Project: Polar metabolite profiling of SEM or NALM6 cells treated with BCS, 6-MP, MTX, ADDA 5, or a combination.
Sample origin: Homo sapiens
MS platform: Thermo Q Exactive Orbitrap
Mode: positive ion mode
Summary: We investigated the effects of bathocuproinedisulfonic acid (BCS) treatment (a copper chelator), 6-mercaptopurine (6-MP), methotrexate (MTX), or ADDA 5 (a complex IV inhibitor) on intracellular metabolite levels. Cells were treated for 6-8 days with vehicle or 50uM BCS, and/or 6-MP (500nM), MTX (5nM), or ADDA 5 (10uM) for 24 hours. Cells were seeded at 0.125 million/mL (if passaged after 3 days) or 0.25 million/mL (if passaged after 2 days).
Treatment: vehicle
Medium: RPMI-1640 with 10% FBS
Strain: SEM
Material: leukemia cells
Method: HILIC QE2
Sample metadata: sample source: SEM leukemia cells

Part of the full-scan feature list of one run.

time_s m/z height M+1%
143 243.099 3.9e5 -
143 307.092 3.8e5 -
143 333.155 3.6e5 -
143 482.063 3.5e5 -
143 191.081 2.5e5 -
144 405.140 1.2e6 34
144 437.075 1.1e6 -
144 423.150 1.1e6 -
144 237.098 9.1e5 -
144 266.113 9.1e5 -
144 269.113 9.0e5 -
144 131.060 7.8e5 -
144 280.093 7.5e5 -
144 255.061 7.4e5 -
144 364.060 6.4e5 -
144 341.170 5.8e5 -
144 179.082 5.5e5 -
144 258.170 4.9e5 -
144 343.039 4.7e5 -
144 484.114 4.4e5 -
144 196.073 4.1e5 -
144 236.103 4.0e5 -
144 505.113 2.8e5 -
144 361.114 2.8e5 -
144 184.061 2.7e5 -
144 260.103 2.3e5 -
146 119.060 1.0e6 -
146 159.055 1.0e6 -
146 394.070 5.2e5 -
146 283.030 4.5e5 -
146 393.158 4.3e5 -
146 369.038 4.2e5 -
146 123.092 4.0e5 -
146 108.068 3.9e5 -
146 148.087 3.6e5 -
146 522.082 3.6e5 -
146 409.031 3.1e5 -
146 419.119 2.5e5 -
146 310.103 2.4e5 -
146 801.617 1.9e5 -
